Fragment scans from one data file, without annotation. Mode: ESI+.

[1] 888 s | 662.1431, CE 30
ms2 <- data.frame(mz = c(173.0923, 201.0872, 86.0967, 102.0553, 175.1192, 155.0817, 129.1025, 603.2824, 559.7666, 242.1501, 659.8249, 571.2832, 297.1451, 101.0712, 527.7675, 131.1181, 84.0447, 660.3256, 603.7843, 84.0811, 314.1712, 627.8257, 202.0908, 560.2677, 215.1393, 174.0958, 645.8498, 70.0655),
  y = c(100, 94, 64, 29, 27, 23, 19, 16, 15, 14, 12, 11, 10, 10, 10, 9, 9, 9, 9, 9, 8, 8, 8, 8, 7, 7, 7, 7))

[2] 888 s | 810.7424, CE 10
ms2 <- data.frame(mz = c(811.0761, 810.7417),
  y = c(100, 74))

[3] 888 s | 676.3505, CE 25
ms2 <- data.frame(mz = c(676.3506, 201.0872, 173.0923, 663.9523, 663.7507, 86.0968, 638.8006, 663.5510, 595.2851, 636.5350, 664.1520, 636.7357, 129.1025, 332.6635, 397.1897, 673.1481, 664.3534, 636.3352, 102.0553, 636.9354, 673.3445, 639.3022, 155.0817, 314.1712, 595.7864, 242.1501, 672.9478, 246.1562),
  y = c(100, 70, 54, 23, 22, 21, 15, 14, 14, 14, 13, 13, 11, 11, 11, 11, 10, 10, 9, 9, 9, 9, 9, 9, 8, 6, 6, 6))

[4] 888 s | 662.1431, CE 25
ms2 <- data.frame(mz = c(201.0872, 662.1429, 173.0923, 86.0968, 603.2825, 559.7665, 659.8250, 175.1192, 649.5433, 649.7444, 155.0817, 102.0553, 649.3428, 297.1451, 622.5278, 622.3275, 129.1025, 314.1712, 658.9401, 603.7837, 660.3258, 560.2679, 658.7406, 242.1502, 649.9437, 622.1267, 202.0908, 659.1399),
  y = c(100, 83, 79, 31, 18, 16, 16, 16, 16, 15, 14, 14, 13, 13, 11, 11, 11, 11, 11, 10, 10, 9, 9, 9, 9, 9, 8, 8))

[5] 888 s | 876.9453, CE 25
ms2 <- data.frame(mz = c(251.1504, 380.1929, 234.1240, 675.3015, 166.0614, 261.0906, 223.1556, 493.2768, 279.1012, 252.1542, 150.0586, 110.0717, 187.0716, 876.9445, 316.1142, 397.2081, 381.1961, 621.3352, 676.3042, 526.2507, 762.3328, 70.0655, 211.1445, 750.3773, 183.1495, 267.1089, 86.0968, 802.4191),
  y = c(100, 49, 22, 22, 22, 20, 16, 12, 9, 9, 9, 8, 7, 7, 7, 7, 7, 6, 6, 5, 5, 5, 5, 5, 5, 5, 5, 4))

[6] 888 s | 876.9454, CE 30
ms2 <- data.frame(mz = c(251.1505, 380.1930, 166.0614, 234.1240, 261.0906, 223.1556, 110.0716, 70.0656, 183.1495, 150.0587, 86.0968, 675.3017, 187.0716, 267.1090, 211.1444, 397.2081, 252.1541, 493.2769, 381.1961, 279.1012, 362.1823, 316.1142, 178.1342, 526.2506, 621.3361, 268.1658, 84.0812, 102.0553),
  y = c(100, 51, 32, 28, 24, 22, 22, 15, 13, 13, 12, 12, 11, 9, 9, 9, 9, 7, 7, 7, 7, 7, 6, 5, 5, 5, 5, 4))

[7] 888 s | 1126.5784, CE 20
ms2 <- data.frame(mz = c(1126.5800, 246.1563, 1105.5802, 1105.9144, 1105.2446, 1121.2422, 759.3904, 247.1598, 759.8926, 664.3199, 361.1830, 1106.2452, 1121.5707, 1120.9098, 1121.9097, 1122.2416),
  y = c(100, 34, 11, 8, 6, 4, 3, 3, 2, 2, 2, 2, 2, 1, 1, 1))

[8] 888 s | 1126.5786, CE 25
ms2 <- data.frame(mz = c(246.1564, 1126.5801, 1105.5798, 1105.9139, 1105.2467, 1106.2477, 759.3904, 361.1832, 1121.2419, 247.1603, 759.8925, 1121.5736, 1120.9088, 595.2840, 87.0797, 664.3198, 638.8011, 201.0875, 727.3916, 100.0874, 175.1193, 760.3933, 639.3025, 1060.2207, 230.1374, 343.1726, 397.1851, 595.7871),
  y = c(100, 70, 44, 37, 24, 19, 11, 11, 9, 8, 7, 7, 7, 6, 6, 5, 5, 4, 4, 4, 4, 3, 3, 3, 3, 3, 3, 2))

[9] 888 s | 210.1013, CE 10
ms2 <- data.frame(mz = c(205.0748, 210.1013, 201.0960, 187.0643, 95.0856, 69.0700, 142.0569, 111.1170, 55.0544, 143.9969, 133.0517, 192.0908, 145.0002, 206.0782, 125.9862, 203.0958, 168.0544, 180.0725, 193.1225, 169.0540, 145.9929, 149.0235, 159.0491, 134.0966, 187.0275, 126.9896, 205.0392, 181.0971),
  y = c(100, 44, 27, 16, 15, 11, 10, 8, 8, 7, 7, 5, 5, 4, 3, 3, 3, 2, 2, 2, 2, 2, 2, 2, 2, 2, 2, 2))

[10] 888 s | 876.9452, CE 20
ms2 <- data.frame(mz = c(251.1504, 876.9447, 380.1929, 675.3015, 493.2768, 234.1239, 802.4193, 261.0905, 802.9202, 737.8977, 166.0614, 279.1010, 621.3354, 738.3997, 676.3042, 762.3332, 223.1556, 465.1653, 252.1542, 316.1140, 381.1962, 644.8664, 150.0585, 750.3775, 820.4022, 868.4404, 187.0716, 397.2078),
  y = c(100, 98, 45, 38, 17, 17, 16, 15, 14, 14, 12, 12, 11, 11, 11, 10, 10, 10, 9, 7, 7, 7, 6, 6, 5, 4, 4, 4))

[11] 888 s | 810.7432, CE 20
ms2 <- data.frame(mz = c(810.7420, 796.7411, 199.1792, 790.7356, 394.1459, 797.0743, 796.4070, 227.1740, 791.0699, 86.0950, 617.7930, 598.8251, 791.4021, 790.4043, 618.2950, 797.4093, 735.6860, 478.2764, 599.3247, 307.1137, 493.2140, 805.4027, 184.0717, 706.3863, 805.0701, 135.0012, 805.7364, 624.2548),
  y = c(100, 10, 9, 9, 9, 8, 7, 7, 6, 6, 5, 4, 4, 3, 3, 3, 3, 3, 2, 2, 2, 2, 2, 2, 2, 2, 2, 2))

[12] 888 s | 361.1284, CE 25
ms2 <- data.frame(mz = c(205.0747, 318.1223, 233.0696, 223.0852, 290.1274, 187.0641, 276.0755, 251.0800, 319.1943, 337.2048, 272.1170, 319.1258, 80.9479, 248.0803, 90.9767, 339.2205, 206.0781, 306.8962, 273.1230, 228.0906, 320.9003, 179.0590, 282.1487, 164.9206, 288.8860, 234.0728, 320.9811, 203.9028),
  y = c(100, 61, 48, 34, 19, 12, 11, 9, 8, 7, 6, 5, 5, 4, 4, 4, 3, 3, 3, 3, 3, 2, 2, 2, 2, 2, 2, 2))

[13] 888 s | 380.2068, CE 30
ms2 <- data.frame(mz = c(120.0807, 275.1278, 85.0284, 380.2068, 70.0651, 60.0808, 191.1066, 173.0961, 145.1010, 129.1022, 267.1495, 276.1310, 144.1019, 121.0840, 103.0542, 84.0807, 226.1549, 315.8860, 72.0806, 80.9477, 86.0963),
  y = c(100, 83, 46, 45, 19, 17, 14, 9, 8, 7, 6, 6, 5, 4, 3, 3, 2, 2, 2, 1, 1))

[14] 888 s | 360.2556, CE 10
ms2 <- data.frame(mz = c(360.2555, 336.8873, 319.1943, 318.9772, 337.2051),
  y = c(100, 1, 1, 1, 1))

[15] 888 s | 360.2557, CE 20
ms2 <- data.frame(mz = c(360.2556, 351.2502, 336.8884, 319.1945, 337.2055, 276.9540, 100.1108, 354.8970, 351.7517),
  y = c(100, 2, 1, 1, 1, 1, 1, 1, 1))

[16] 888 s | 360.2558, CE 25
ms2 <- data.frame(mz = c(360.2556, 351.2503, 100.1108, 287.7184, 351.7527, 293.1843, 319.1945, 209.1641, 337.2052, 336.8901, 302.1896, 342.2451, 224.9387, 276.9540, 206.9282, 210.1481, 117.1374, 296.2317, 227.1747, 294.9644, 288.2204, 354.8973, 80.9463, 318.9792, 288.1923, 150.0514, 232.9274, 336.8028),
  y = c(100, 7, 6, 3, 3, 2, 2, 2, 2, 2, 2, 2, 2, 2, 1, 1, 1, 1, 1, 1, 1, 1, 1, 1, 1, 1, 1, 1))

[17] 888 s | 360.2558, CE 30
ms2 <- data.frame(mz = c(360.2556, 100.1108, 287.7184, 351.2503, 210.1481, 209.1641, 117.1374, 293.1842, 288.1924, 351.7523, 279.1870, 342.2450, 224.9387, 288.2197, 150.0516, 296.2317, 110.0589, 337.2072, 302.1898, 206.9282, 227.1748, 319.1941, 83.0842, 128.0694, 276.9540, 336.8934, 182.1529, 101.1141),
  y = c(100, 52, 17, 17, 11, 10, 7, 7, 6, 5, 5, 5, 5, 4, 4, 4, 4, 4, 4, 4, 4, 3, 3, 3, 3, 2, 2, 2))

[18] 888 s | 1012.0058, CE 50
ms2 <- data.frame(mz = c(129.0978, 84.0761, 213.0830, 70.0604, 226.1147, 209.0881, 344.1241, 88.0347, 185.0880, 240.1304, 130.1010, 86.0918, 201.0830, 244.1252, 247.0709, 85.0795, 120.0763, 102.0504, 56.0447, 184.1038, 203.0807, 219.0759, 215.1350, 198.1195, 104.0483, 101.1028, 216.1301, 180.1089),
  y = c(100, 75, 21, 19, 16, 7, 6, 6, 6, 5, 5, 5, 5, 4, 4, 3, 3, 3, 3, 3, 3, 3, 3, 2, 2, 2, 2, 2))

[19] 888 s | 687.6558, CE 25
ms2 <- data.frame(mz = c(687.6551, 681.9859, 681.6519, 129.0994, 682.3200, 644.2909, 643.9565, 644.6279, 682.6534, 649.9600, 226.1163, 650.2954, 644.9655, 606.2982, 244.1268, 475.3225, 675.9811, 606.6336, 675.6495, 637.9529, 650.6298, 677.9859, 606.9657, 573.2955, 84.0775, 86.0932, 638.2868, 355.1593),
  y = c(100, 15, 14, 11, 9, 8, 8, 6, 4, 3, 3, 3, 3, 3, 3, 3, 2, 2, 2, 2, 1, 1, 1, 1, 1, 1, 1, 1))

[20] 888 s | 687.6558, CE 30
ms2 <- data.frame(mz = c(129.0995, 687.6551, 226.1162, 643.9564, 681.9856, 84.0778, 644.2908, 681.6517, 244.1270, 682.3196, 644.6256, 86.0935, 650.2949, 649.9611, 475.3228, 638.2880, 637.9532, 130.0469, 102.0519, 682.6544, 130.1027, 675.9834, 675.6494, 260.1946, 355.1593, 644.9661, 227.0639, 88.0362),
  y = c(100, 60, 27, 21, 21, 20, 20, 19, 19, 15, 11, 11, 10, 10, 10, 7, 6, 6, 6, 6, 6, 6, 6, 6, 6, 5, 5, 5))

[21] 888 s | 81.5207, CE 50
ms2 <- data.frame(mz = c(56.9650, 53.0388, 63.9423, 54.0339, 58.0046, 51.0230),
  y = c(100, 52, 21, 12, 2, 1))

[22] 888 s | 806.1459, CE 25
ms2 <- data.frame(mz = c(733.6224, 733.8732, 733.3720, 734.1237, 299.1370, 327.1320, 693.1093, 136.0731, 693.3593, 692.8582, 734.3744, 693.6096, 652.0909, 729.3659, 652.3419, 300.1405, 729.1162, 186.0737, 274.0898, 226.1526, 729.6169, 651.8391, 328.1357, 204.0843, 788.7371, 729.8699, 86.0937, 536.2576),
  y = c(100, 86, 67, 44, 34, 26, 24, 22, 20, 18, 17, 10, 9, 7, 6, 6, 6, 5, 5, 5, 5, 5, 5, 4, 4, 4, 4, 4))

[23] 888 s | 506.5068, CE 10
ms2 <- data.frame(mz = c(506.7573, 506.5068),
  y = c(100, 96))

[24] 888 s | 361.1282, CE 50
ms2 <- data.frame(mz = c(179.0591, 161.0485, 56.9648, 205.0747, 178.0386, 84.9597, 187.0641, 197.0696, 223.0853, 196.0492, 147.0328, 176.9382, 95.0856, 69.0699, 160.0280, 143.0380, 132.0331, 165.0434, 180.0625, 102.9702, 67.0541, 202.0752, 70.0652, 177.0435, 319.1943, 159.0328, 55.0542, 84.0807),
  y = c(100, 52, 38, 37, 27, 12, 11, 11, 10, 10, 10, 5, 4, 4, 4, 4, 4, 3, 3, 3, 3, 2, 2, 2, 2, 2, 2, 2))

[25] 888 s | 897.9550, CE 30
ms2 <- data.frame(mz = c(70.0649, 182.0809, 239.1023, 136.0754, 259.0909, 259.1048, 241.0816, 231.0971, 296.1241, 440.1776, 408.7396, 360.2134, 193.0969, 202.0819, 86.0961, 335.1347, 312.1186, 165.0541, 353.1452, 377.2540, 195.1123, 84.0439, 145.0604, 102.0545, 298.1759, 405.2495, 231.1087, 98.0597),
  y = c(100, 90, 79, 43, 41, 36, 32, 29, 27, 24, 23, 22, 21, 18, 14, 14, 13, 13, 13, 13, 13, 12, 12, 11, 11, 11, 10, 10))

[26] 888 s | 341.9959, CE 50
ms2 <- data.frame(mz = c(239.0226, 257.0331, 176.9383, 221.0119, 194.9490, 204.9332, 56.9649, 57.0700, 158.9278, 202.9538, 222.9438, 84.9597, 197.0120, 81.0699, 72.0808, 211.0277, 55.0542, 220.9644, 95.0855, 240.0260, 71.0855, 67.0542, 69.0698, 70.0651, 259.0857, 241.0746, 186.9227, 60.0444),
  y = c(100, 46, 44, 29, 23, 21, 19, 16, 15, 12, 12, 12, 10, 10, 9, 8, 7, 7, 7, 6, 6, 6, 5, 5, 5, 4, 4, 4))

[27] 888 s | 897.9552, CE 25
ms2 <- data.frame(mz = c(239.1026, 182.0811, 440.1773, 259.1038, 70.0650, 259.0919, 296.1237, 353.1456, 241.0817, 136.0755, 312.1187, 330.1297, 231.0973, 422.1673, 202.0822, 405.2495, 335.1350, 441.1802, 394.1724, 844.4190, 193.0969, 284.1244, 515.7705, 308.1973, 213.0869, 231.1088, 116.0704, 408.7398),
  y = c(100, 93, 85, 63, 62, 56, 48, 47, 35, 35, 27, 25, 24, 21, 20, 20, 17, 15, 14, 12, 12, 11, 11, 11, 11, 10, 10, 10))

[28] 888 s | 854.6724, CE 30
ms2 <- data.frame(mz = c(838.9232, 839.1740, 246.1563, 201.0873, 854.6733, 838.6735, 839.4249, 850.6704, 173.0926, 86.0969, 332.6637, 834.6703, 834.4188, 850.9199, 850.4190, 365.1858, 834.9207, 397.1849, 87.0795, 175.1192, 839.6728, 851.1693, 100.0874, 850.1685, 834.1711, 847.6693, 700.3402, 242.1502),
  y = c(100, 90, 78, 74, 61, 54, 51, 49, 45, 40, 39, 36, 35, 33, 29, 25, 21, 20, 19, 18, 17, 16, 15, 15, 14, 14, 13, 12))

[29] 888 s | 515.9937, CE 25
ms2 <- data.frame(mz = c(515.9934, 511.7407, 511.4909, 511.9909, 86.0943, 512.2411, 312.1021, 512.4902, 102.0529, 507.2371, 477.6630, 130.0480, 132.0999, 505.4905, 483.7308, 60.0421, 369.2127, 413.1413, 104.0506, 415.1639, 507.4875, 483.9807, 505.7414, 506.9891, 483.4710, 475.3243, 478.1645, 507.7369),
  y = c(100, 21, 15, 14, 10, 7, 3, 3, 3, 3, 2, 2, 2, 2, 2, 2, 2, 2, 2, 2, 2, 2, 1, 1, 1, 1, 1, 1))

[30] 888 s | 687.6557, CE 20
ms2 <- data.frame(mz = c(687.6550, 681.6526, 681.9858, 682.3220, 644.2907, 643.9577, 644.6261, 682.6516, 606.2968, 129.0992, 475.3222, 649.9602, 640.2925),
  y = c(100, 4, 4, 2, 2, 1, 1, 1, 1, 1, 1, 1, 1))

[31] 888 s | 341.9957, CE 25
ms2 <- data.frame(mz = c(257.0332, 239.0226, 318.9794, 336.9900, 276.9543, 294.9647, 204.9332, 222.9438, 254.0825, 57.0700, 71.0856, 72.0810, 301.1406, 255.0174, 275.0457, 258.0368, 248.9596, 87.0440, 221.0121, 258.9438, 95.0855, 301.0953, 277.9576, 319.9826, 270.9411, 109.1011, 80.9478, 85.1011),
  y = c(100, 64, 62, 46, 35, 25, 16, 12, 10, 9, 8, 8, 8, 6, 6, 5, 5, 5, 5, 5, 5, 5, 4, 4, 4, 4, 4, 4))

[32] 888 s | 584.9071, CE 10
ms2 <- data.frame(mz = c(584.9073, 72.0075, 466.4842, 582.3078, 269.2525, 493.5270, 529.6106, 312.1413, 332.3205, 181.7807, 581.9062, 455.9698, 224.0191),
  y = c(100, 1, 1, 1, 1, 1, 1, 1, 1, 1, 1, 1, 1))

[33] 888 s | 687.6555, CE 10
ms2 <- data.frame(mz = c(687.6546, 687.9887),
  y = c(100, 96))

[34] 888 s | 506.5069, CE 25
ms2 <- data.frame(mz = c(104.0522, 129.1017, 102.0544, 86.0958, 60.0438, 130.0493, 56.0488, 226.1181, 406.8954, 497.7829, 506.5063, 407.2299, 215.1386, 201.0865, 244.1284, 488.7765, 84.0801, 84.0438, 433.2608, 369.8846, 61.0100, 240.1338, 436.9124, 243.1335, 173.0915, 260.1966, 502.2555, 498.2843),
  y = c(100, 74, 72, 52, 40, 35, 34, 24, 24, 17, 17, 16, 16, 16, 14, 13, 12, 12, 12, 11, 10, 10, 10, 9, 9, 9, 8, 8))

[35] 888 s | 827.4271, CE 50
ms2 <- data.frame(mz = c(110.0716, 86.0967, 84.0447, 70.0655, 129.1025, 84.0811, 101.0712, 215.1393, 102.0552, 197.1287, 240.1343, 129.0661, 183.1494, 112.0872, 267.1091, 175.1192, 225.1236, 246.1564, 241.0822, 131.1181, 115.0869, 242.1502, 212.1033, 83.0607, 239.1142, 87.0794, 258.1087, 240.0982),
  y = c(100, 93, 72, 69, 62, 60, 47, 40, 28, 23, 19, 16, 14, 14, 13, 13, 12, 11, 11, 11, 10, 10, 10, 9, 9, 8, 8, 8))

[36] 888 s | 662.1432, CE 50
ms2 <- data.frame(mz = c(86.0967, 84.0446, 70.0654, 110.0715, 84.0810, 129.1024, 101.0712, 102.0552, 215.1392, 197.1286, 183.1494, 129.0660, 240.1343, 175.1191, 112.0871, 267.1090, 157.0973, 225.1235, 241.0821, 131.1181, 56.0497, 246.1562, 212.1031, 115.0868, 83.0606, 239.1140, 185.0923, 195.0766),
  y = c(100, 77, 77, 71, 60, 53, 34, 33, 28, 22, 15, 13, 13, 10, 9, 9, 9, 8, 8, 7, 7, 7, 7, 7, 6, 6, 6, 6))

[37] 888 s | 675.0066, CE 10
ms2 <- data.frame(mz = c(675.3406, 675.0063),
  y = c(100, 98))

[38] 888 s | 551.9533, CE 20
ms2 <- data.frame(mz = c(201.0870, 173.0922, 86.0967, 155.0816, 102.0551, 202.0909, 174.0958, 297.1446, 242.1500, 129.1023, 314.1717, 175.1191, 84.0446, 361.6661, 131.1179, 373.8481, 225.1234, 156.0656, 402.8585, 197.1286, 184.0607, 455.1993, 101.0713),
  y = c(100, 100, 18, 18, 17, 8, 8, 7, 5, 4, 4, 4, 3, 3, 3, 2, 2, 2, 2, 2, 1, 1, 1))

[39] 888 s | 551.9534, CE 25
ms2 <- data.frame(mz = c(173.0922, 201.0872, 86.0968, 102.0553, 155.0817, 242.1501, 129.1024, 297.1448, 131.1181, 175.1190, 174.0958, 225.1235, 84.0447, 527.7673, 215.1388, 202.0908, 373.8482, 197.1284, 84.0811, 101.0712, 70.0654, 454.6978, 512.7975, 265.1458, 361.6663, 528.2681, 511.2399, 374.1809),
  y = c(100, 71, 53, 34, 25, 14, 13, 11, 10, 8, 7, 7, 7, 7, 6, 6, 6, 5, 5, 5, 5, 3, 3, 3, 3, 3, 3, 3))

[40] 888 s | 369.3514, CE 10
ms2 <- data.frame(mz = c(369.3514, 133.0858, 135.1166, 161.1325, 147.1166, 89.0598, 243.2106, 177.1121, 353.2690, 327.7709, 70.9178, 136.1556, 66.8880),
  y = c(100, 3, 3, 3, 3, 3, 3, 2, 1, 1, 1, 1, 1))

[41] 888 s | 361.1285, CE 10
ms2 <- data.frame(mz = c(361.1265, 318.1222, 276.0755, 337.2049, 319.1946, 338.9096, 319.1255, 320.9799, 339.2206, 290.1275, 296.9222, 320.8991, 314.9328, 338.9892, 338.2090, 321.2097, 320.1983, 320.0470, 272.1175, 80.9479, 178.2312, 336.1327),
  y = c(100, 43, 10, 5, 5, 4, 3, 3, 3, 2, 2, 2, 2, 2, 2, 1, 1, 1, 1, 1, 1, 1))

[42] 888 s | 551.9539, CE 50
ms2 <- data.frame(mz = c(86.0967, 84.0446, 70.0654, 84.0810, 110.0715, 129.1024, 102.0552, 101.0712, 197.1286, 183.1493, 129.0660, 215.1391, 175.1191, 240.1342, 157.0973, 112.0871, 56.0497, 267.1090, 141.0660, 241.0821, 115.0868, 87.1000, 225.1236, 212.1031, 195.0765, 131.1180, 83.0606, 246.1561),
  y = c(100, 80, 74, 54, 50, 40, 26, 22, 22, 13, 11, 11, 8, 7, 7, 7, 7, 6, 6, 5, 5, 5, 5, 5, 5, 5, 5, 5))

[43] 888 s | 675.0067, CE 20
ms2 <- data.frame(mz = c(675.0064, 129.1013, 631.3081, 631.6422, 669.3368, 244.1282, 226.1176, 86.0954, 669.0038, 631.9767, 260.1960, 475.3231, 355.1606, 347.2282, 373.1708, 433.2601, 669.6711, 84.0795, 554.3237, 670.0033, 102.0537),
  y = c(100, 12, 5, 5, 3, 3, 3, 3, 2, 2, 2, 1, 1, 1, 1, 1, 1, 1, 1, 1, 1))

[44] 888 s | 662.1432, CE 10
ms2 <- data.frame(mz = c(662.1431, 659.3396),
  y = c(100, 1))

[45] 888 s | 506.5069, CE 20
ms2 <- data.frame(mz = c(506.5067, 104.0521, 102.0542, 86.0957, 130.0491, 502.2546, 60.0436, 502.0041, 56.0487, 129.1016, 406.8953, 436.9124, 502.5048, 497.7834, 369.8847, 394.1678, 412.8990, 407.2295, 370.2191, 201.0865, 226.1180, 413.2335, 502.7548, 498.2844, 433.2606, 84.0436, 437.2467, 244.1286),
  y = c(100, 27, 19, 13, 12, 10, 9, 9, 8, 8, 8, 7, 7, 6, 5, 5, 5, 5, 4, 4, 4, 3, 3, 3, 3, 3, 3, 2))

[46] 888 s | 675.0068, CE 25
ms2 <- data.frame(mz = c(129.1012, 675.0065, 86.0953, 226.1177, 244.1282, 631.3080, 631.6426, 260.1960, 631.9777, 102.0538, 84.0797, 669.3367, 669.0034, 355.1604, 433.2601, 347.2281, 216.1333, 475.3235, 669.6697, 130.1044, 240.1333, 373.1711, 637.3119, 632.3122, 593.6502, 554.3234, 637.6461, 227.0653),
  y = c(100, 97, 24, 22, 20, 18, 17, 10, 10, 9, 9, 9, 7, 7, 7, 6, 6, 6, 5, 5, 5, 4, 4, 3, 3, 3, 3, 3))

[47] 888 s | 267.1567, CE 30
ms2 <- data.frame(mz = c(267.1567, 220.9060, 249.1462, 192.9111, 202.8955, 210.9216, 95.0855, 238.9166, 81.0697, 57.0697, 226.9544, 175.9078, 120.0806, 67.0541, 69.0697, 109.1009, 84.9596),
  y = c(100, 5, 3, 2, 2, 1, 1, 1, 1, 1, 1, 1, 1, 1, 1, 1, 1))

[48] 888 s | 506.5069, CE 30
ms2 <- data.frame(mz = c(129.1022, 104.0529, 86.0965, 102.0550, 60.0444, 84.0808, 56.0495, 215.1390, 226.1185, 130.0498, 240.1343, 201.0870, 84.0444, 70.0652, 244.1288, 216.1338, 173.0920, 260.1968, 61.0107, 243.1339, 213.0870, 347.2289, 197.1284, 209.0921, 130.1055, 344.1274, 198.1236, 475.3242),
  y = c(100, 51, 44, 41, 29, 26, 26, 20, 18, 14, 13, 12, 11, 10, 10, 9, 9, 9, 9, 7, 7, 6, 6, 6, 6, 6, 4, 4))

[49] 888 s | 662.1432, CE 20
ms2 <- data.frame(mz = c(662.1430, 658.9413, 658.7410, 659.1417, 658.5416, 659.3414, 215.1392, 649.5438, 649.7443, 649.3435, 649.9447, 659.5416, 332.6634, 129.1022, 243.1340, 397.1884, 86.0965, 246.1560, 225.1232, 201.0871),
  y = c(100, 20, 19, 12, 10, 7, 5, 5, 4, 4, 3, 3, 3, 2, 2, 1, 1, 1, 1, 1))

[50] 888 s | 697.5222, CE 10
ms2 <- data.frame(mz = c(697.5217),
  y = c(100))

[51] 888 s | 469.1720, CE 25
ms2 <- data.frame(mz = c(169.0607, 123.0553, 170.0641, 301.1184),
  y = c(100, 10, 5, 3))

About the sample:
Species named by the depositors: Homo sapiens
Data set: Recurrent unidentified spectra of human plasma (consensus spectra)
